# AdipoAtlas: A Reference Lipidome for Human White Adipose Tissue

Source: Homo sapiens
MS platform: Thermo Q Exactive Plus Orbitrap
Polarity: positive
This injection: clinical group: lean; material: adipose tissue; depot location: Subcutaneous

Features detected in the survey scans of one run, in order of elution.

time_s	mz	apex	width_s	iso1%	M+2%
457	158.027	2.6e7	3	-	-
457	103.956	2.8e6	4	-	-
457	214.095	2.3e6	78	-	-
457	215.089	2.3e6	9	8	-
458	144.982	1.0e7	7	-	-
458	760.585	6.4e6	26	46	12
458	146.980	4.7e6	3	-	-
458	214.084	2.6e6	3	-	-
458	149.023	2.3e6	6	-	-
459	226.952	2.7e6	2	-	-
460	158.027	2.5e7	4	7	5
460	141.000	7.5e6	5	-	-
460	118.087	2.6e6	3	-	-
461	226.952	2.6e6	4	-	-
462	214.084	2.4e6	13	-	-
464	144.982	1.0e7	4	-	-
464	103.956	2.6e6	11	-	-
467	226.952	2.6e6	17	-	-
467	215.089	2.2e6	4	-	-
470	144.982	1.0e7	5	-	-
470	141.000	7.5e6	7	-	-
470	214.085	2.3e6	12	-	-
470	199.189	2.1e6	6	-	-
471	146.980	5.1e6	3	-	-
472	215.089	2.2e6	6	-	-
472	158.027	2.6e7	4	-	-
475	103.956	2.6e6	7	-	-
475	144.982	9.5e6	3	-	-
475	563.465	3.0e6	13	39	10
476	118.087	2.6e6	6	-	-
476	786.601	2.1e6	41	-	-
476	214.085	2.4e6	8	-	-
477	199.189	2.0e6	6	-	-
478	158.027	2.5e7	4	-	-
478	144.982	9.9e6	5	-	-
478	146.980	4.8e6	6	-	-
480	158.027	2.5e7	4	-	-
480	214.084	2.4e6	12	-	-
481	146.980	4.3e6	2	-	-
482	103.132	1.2e7	7	-	-
482	141.000	8.0e6	10	-	-
482	584.525	3.2e6	11	45	9
483	589.480	7.2e6	12	38	10
483	605.454	4.4e6	12	39	7
483	149.023	2.4e6	9	-	-
486	103.956	2.6e6	4	-	-
487	118.087	2.3e6	2	-	-
488	103.956	2.6e6	2	-	-
489	146.980	4.9e6	10	-	-
489	118.087	2.7e6	3	-	-
490	103.956	2.6e6	5	-	-
490	214.084	2.0e6	8	-	-
490	158.027	2.5e7	3	7	-
493	144.982	1.0e7	21	-	-
493	146.980	4.5e6	3	-	-
495	158.027	2.6e7	14	7	4
496	146.980	4.5e6	3	-	-
498	118.087	2.7e6	13	-	-
498	103.956	2.7e6	7	-	-
499	141.000	7.5e6	3	-	-
499	610.541	3.4e6	17	44	11
500	615.496	7.0e6	18	43	12
500	631.470	5.0e6	18	37	6
501	214.084	2.4e6	8	-	-
502	103.132	1.2e7	5	-	-
503	215.089	2.3e6	12	-	-
504	146.980	4.6e6	9	-	-
504	103.956	2.5e6	4	4	-
505	144.982	1.0e7	5	-	-
505	226.952	2.9e6	27	-	-
506	149.023	2.6e6	51	-	-
507	641.512	4.2e6	11	36	9
507	657.485	2.7e6	11	44	6
507	100.076	4.4e6	63	-	-
507	214.085	2.1e6	8	-	-
509	158.027	2.6e7	4	-	-
510	103.132	1.2e7	5	-	-
512	144.982	1.0e7	6	-	-
512	146.980	4.8e6	12	-	-
512	118.087	2.8e6	6	-	-
512	214.084	2.3e6	8	-	-
513	103.956	2.5e6	3	-	-
514	158.027	2.5e7	4	-	-
514	144.982	1.1e7	2	-	-
515	141.000	7.7e6	15	-	-
515	215.089	2.3e6	16	-	-
515	103.956	2.8e6	4	-	-
516	144.982	1.0e7	7	-	-
516	118.087	2.5e6	4	-	-
517	214.084	2.7e6	7	-	-
518	141.000	7.8e6	7	-	-
519	103.956	2.4e6	2	-	-
519	146.980	4.9e6	3	-	-
521	118.087	2.6e6	9	-	-
521	103.132	1.2e7	5	-	-
522	226.952	2.8e6	12	-	-
522	214.084	2.3e6	6	-	-
522	103.956	2.8e6	9	-	-
524	158.027	2.5e7	2	-	-
524	141.000	8.0e6	5	-	-
524	199.189	2.2e6	19	5	-
526	158.027	2.5e7	3	-	-
526	103.132	1.2e7	3	-	-
528	144.982	1.1e7	3	-	-
529	226.952	2.7e6	6	-	-
529	214.084	2.2e6	10	-	-
531	103.956	2.6e6	7	-	-
531	144.982	1.0e7	4	-	-
531	141.000	7.5e6	4	-	-
531	226.952	2.9e6	7	-	-
533	146.980	4.6e6	7	-	-
537	146.980	4.9e6	3	-	-
537	214.085	2.3e6	15	-	-
538	141.000	7.5e6	3	-	-
538	226.952	2.9e6	6	-	-
539	158.027	2.5e7	6	-	-
540	149.023	2.6e6	3	-	-
541	144.982	1.1e7	11	-	-
541	103.956	2.8e6	4	-	-
541	141.001	8.2e6	3	-	-
543	100.076	4.1e6	8	-	-
543	214.084	2.4e6	11	-	-
545	146.980	4.9e6	9	-	-
546	215.089	2.4e6	21	-	-
546	144.982	1.0e7	8	-	-
546	214.095	2.3e6	41	9	-
549	158.027	2.6e7	2	7	-
550	146.980	4.8e6	4	-	-
551	586.541	2.2e6	13	43	-
552	146.980	4.7e6	5	-	-
552	103.956	2.7e6	7	-	-
552	591.496	6.9e6	12	42	8
553	607.470	3.4e6	12	37	8
553	158.027	2.7e7	12	-	-
554	214.085	2.4e6	10	-	-
555	141.000	7.9e6	6	-	-
556	226.952	2.6e6	6	-	-
558	618.515	6.9e6	13	21	4
558	214.084	2.2e6	10	-	-
558	612.556	9.7e6	11	41	9
558	633.486	7.7e6	13	43	8
559	617.512	1.7e7	13	-	-
560	146.980	4.7e6	5	-	-
560	100.076	4.1e6	14	-	-
561	118.087	2.6e6	16	-	-
563	215.089	2.5e6	39	-	-
564	226.952	2.6e6	4	-	-
565	146.980	4.6e6	5	-	-
565	103.956	2.6e6	5	-	-
565	158.027	2.6e7	6	-	-
565	141.000	8.4e6	4	-	-
565	643.527	7.7e6	12	43	14
565	641.582	4.5e6	10	36	10
566	646.537	6.9e6	11	42	8
566	638.572	5.0e6	12	44	15
566	659.501	3.8e6	13	50	15
566	214.084	2.1e6	7	-	-
566	662.511	3.4e6	11	41	7
568	149.023	2.7e6	33	-	-
569	214.084	2.3e6	9	-	-
569	103.956	2.6e6	11	-	-
570	146.980	4.6e6	8	-	-
570	226.952	2.7e6	2	-	-
573	548.504	1.4e7	26	-	-
573	141.000	7.7e6	6	-	-
573	226.952	2.8e6	4	-	-
573	214.095	2.1e6	15	-	-
574	199.189	2.0e6	4	11	-
574	569.433	7.1e6	29	39	7
574	549.507	5.0e6	26	20	3
574	100.076	4.3e6	13	-	-
574	553.459	2.4e6	28	41	10
576	146.980	4.9e6	3	-	-
576	214.084	2.3e6	9	-	-
577	158.027	2.5e7	3	-	-
579	144.982	1.0e7	5	-	-
579	149.023	2.3e6	6	-	-
580	103.956	2.8e6	9	-	-
580	158.027	2.7e7	3	-	-
581	226.952	2.8e6	7	-	-
582	141.000	8.2e6	7	-	-
583	158.027	2.6e7	8	-	-
584	144.982	1.0e7	9	-	-
585	146.980	4.8e6	11	-	-
585	214.084	2.6e6	8	-	-
585	118.087	2.5e6	8	-	-
586	226.952	2.9e6	6	-	-
587	141.000	7.5e6	4	-	-
587	103.956	2.6e6	3	-	-
588	226.952	2.9e6	4	-	-
589	214.095	2.3e6	36	11	-
591	103.956	2.6e6	3	-	-
591	158.027	2.7e7	4	-	-
592	146.980	5.0e6	5	-	-
592	149.023	2.4e6	12	-	-
592	214.085	2.3e6	6	-	-
593	141.000	8.4e6	8	8	-
595	215.089	2.5e6	15	-	-
596	214.085	2.3e6	7	-	-
596	158.027	2.7e7	6	-	-
596	103.956	2.7e6	8	-	-
597	144.982	1.0e7	11	5	46
599	141.000	8.0e6	2	-	-
600	118.087	2.6e6	8	-	-
602	158.027	2.7e7	6	-	-
602	141.000	8.0e6	3	-	-
602	226.952	2.9e6	14	-	-
602	149.023	2.6e6	15	-	-
603	214.084	2.2e6	9	-	-
605	144.982	1.0e7	4	-	-
605	103.132	1.2e7	6	-	-
605	141.000	8.1e6	3	-	-
606	103.956	2.7e6	4	-	-
606	215.089	2.4e6	68	-	-
608	118.087	2.5e6	16	-	-
609	214.084	2.4e6	15	-	-
609	226.952	2.9e6	3	5	-
612	141.000	8.3e6	9	-	-
614	158.027	2.7e7	15	7	-
614	214.095	2.2e6	4	-	-
615	103.956	2.7e6	8	-	-
618	144.982	1.0e7	5	-	-
618	146.980	5.1e6	16	-	-
620	100.076	4.3e6	31	-	-
621	214.085	2.3e6	4	-	-
621	199.189	2.1e6	60	8	-
622	214.084	2.2e6	15	-	-
623	226.952	2.9e6	6	-	-
624	141.001	8.4e6	7	-	-
624	103.956	2.7e6	7	-	-
624	144.982	1.0e7	10	-	-
624	146.980	5.1e6	16	-	-
624	118.087	2.6e6	4	-	-
625	159.011	2.2e6	17	-	-
626	141.000	7.7e6	3	-	-
627	158.027	2.6e7	3	-	-
627	118.087	2.6e6	3	-	-
629	141.000	7.9e6	6	-	-
629	214.085	1.9e6	8	-	-
630	214.085	2.1e6	10	-	-
631	144.982	1.0e7	4	-	-
632	103.132	1.1e7	2	-	-
634	103.132	1.2e7	5	-	-
634	141.000	7.7e6	3	-	-
634	226.952	2.8e6	5	5	-
634	149.023	2.7e6	22	-	-
634	118.087	2.5e6	8	-	-
634	103.956	2.2e6	3	-	-
634	158.027	2.6e7	13	-	-
636	226.952	3.1e6	5	-	-
637	141.000	7.6e6	6	-	-
641	214.095	2.3e6	35	9	-
641	103.956	2.4e6	7	-	-
642	146.980	4.3e6	8	-	-
642	214.084	2.6e6	18	-	-
642	118.087	2.6e6	14	-	-
643	473.321	7.0e6	15	33	46
643	144.982	9.1e6	14	-	-
645	226.952	2.8e6	3	-	-
646	614.572	2.0e6	12	40	10
647	635.501	3.4e6	14	42	6
647	226.952	2.8e6	6	4	3
647	620.531	2.8e6	13	20	-
647	149.023	2.6e6	8	-	-
648	146.980	4.1e6	4	-	-
649	103.132	1.1e7	3	-	-
649	619.527	6.3e6	13	-	-
650	103.956	2.3e6	3	-	-
651	214.095	2.1e6	6	-	-
652	158.027	2.6e7	7	-	-
652	146.980	3.6e6	5	-	-
652	103.956	2.1e6	5	-	-
653	103.132	1.2e7	3	-	-
653	226.952	2.8e6	7	-	-
654	645.543	2.6e6	11	35	12
654	158.027	2.5e7	4	7	-
656	214.095	2.1e6	11	-	-
657	751.410	3.4e6	29	-	-
657	214.085	2.0e6	5	-	-
659	103.132	1.2e7	15	-	-
661	214.084	2.7e6	15	-	-
661	226.952	2.7e6	3	-	-
667	100.076	4.5e6	29	-	-
667	1356.837	2.0e6	16	-	-
670	149.023	2.6e6	6	-	-
671	158.027	2.6e7	3	-	-
671	141.000	8.4e6	6	-	-
671	199.189	2.1e6	6	9	-
675	214.084	2.6e6	7	-	-
675	158.027	2.6e7	4	-	-
675	226.952	3.0e6	12	-	-
676	144.982	1.9e6	6	-	-
677	103.132	1.2e7	3	-	-
677	750.407	7.0e6	30	-	-
677	752.404	3.0e6	30	-	-
677	159.011	2.0e6	8	-	-
681	146.980	2.1e6	5	-	-
681	144.982	5.1e6	5	-	-
682	158.027	2.4e7	2	-	-
682	199.189	2.1e6	14	7	-
683	226.952	3.2e6	19	-	-
683	146.980	3.1e6	3	-	-
685	103.956	2.1e6	7	-	-
686	198.185	1.6e7	1143	-	-
686	144.982	7.8e6	5	-	-
687	158.027	2.7e7	7	-	-
687	146.980	4.0e6	3	-	-
687	214.084	2.5e6	13	-	-
688	144.982	9.4e6	4	-	-
689	214.095	2.3e6	39	9	-
690	103.132	1.2e7	9	-	-
690	149.023	2.6e6	6	-	-
691	214.084	2.8e6	10	-	-
692	215.089	2.3e6	25	-	-
693	144.982	9.6e6	4	-	-
693	118.087	2.5e6	8	-	-
694	149.023	2.5e6	8	-	-
694	146.980	4.8e6	10	-	-
695	103.956	2.7e6	6	-	-
696	100.076	4.4e6	8	-	-
697	141.000	7.5e6	3	-	-
697	199.189	2.3e6	19	6	-
698	103.132	1.2e7	4	-	-
698	146.980	4.7e6	3	-	-
701	146.980	4.8e6	5	-	-
701	118.087	2.7e6	6	-	-
702	158.027	2.7e7	8	-	-
702	141.000	8.3e6	8	-	-
703	226.952	2.9e6	3	-	-
703	215.089	2.4e6	18	-	-
704	144.982	1.0e7	8	-	-
705	158.027	2.6e7	3	7	-
705	214.084	2.5e6	14	-	-
707	103.956	2.7e6	4	4	-
707	226.952	3.1e6	10	-	-
708	144.982	1.0e7	6	-	-
708	146.980	5.0e6	7	-	-
708	103.956	2.8e6	16	4	-
709	118.087	2.4e6	2	-	-
709	214.095	2.1e6	25	10	7
710	118.087	2.6e6	7	-	-
711	158.027	2.6e7	5	7	-
711	141.000	8.0e6	6	-	-
711	214.084	2.5e6	6	-	-
714	103.132	1.2e7	7	-	-
715	141.001	7.7e6	5	-	-
716	214.084	2.3e6	10	-	-
717	100.076	4.4e6	39	-	-
717	159.011	1.9e6	7	-	-
720	103.132	1.2e7	5	-	-
720	146.980	5.0e6	9	-	-
720	226.952	3.0e6	9	-	-
721	144.982	1.1e7	5	-	-
721	682.598	2.3e6	11	46	-
721	687.553	2.0e6	11	45	10
722	125.986	1.9e6	16	5	-
722	141.000	8.2e6	6	-	-
722	214.095	2.4e6	79	10	-
723	703.527	1.9e6	11	44	11
723	118.087	2.5e6	5	-	-
723	214.085	2.3e6	13	-	-
725	146.980	4.7e6	4	-	-
725	226.952	2.9e6	3	-	-
726	141.000	7.7e6	5	-	-
727	226.952	3.0e6	7	-	-
728	214.084	2.3e6	10	-	-
729	149.023	2.8e6	41	-	-
729	118.087	2.5e6	5	-	-
730	103.956	2.7e6	6	-	-
730	144.982	1.0e7	3	-	-
730	118.087	2.5e6	2	-	-
731	146.980	5.0e6	13	-	-
732	158.027	2.6e7	4	6	-
732	144.982	1.1e7	5	-	-
732	103.132	1.1e7	2	-	-
734	103.132	1.2e7	3	-	-
735	103.956	2.7e6	5	-	-
735	118.087	2.6e6	7	-	-
736	158.027	2.6e7	5	7	-
736	141.000	8.4e6	10	-	-
736	214.084	2.3e6	21	-	-
737	226.952	3.0e6	4	-	-
739	103.132	1.2e7	7	-	-
740	149.023	2.5e6	4	-	-
743	158.027	2.6e7	9	-	-
743	226.952	2.8e6	4	-	-
743	103.956	2.8e6	4	-	-
744	141.000	8.2e6	7	-	-
746	226.952	2.8e6	4	-	-
746	149.023	2.6e6	9	-	-
746	103.132	1.1e7	5	-	-
746	144.982	1.1e7	9	-	-
746	146.980	4.9e6	13	-	-
747	159.011	2.0e6	7	-	-
748	214.085	1.9e6	11	-	-
749	118.087	2.5e6	17	-	-
750	226.952	3.0e6	6	-	-
752	144.982	1.0e7	4	-	-
752	103.956	2.6e6	5	-	-
752	214.085	1.9e6	7	-	-
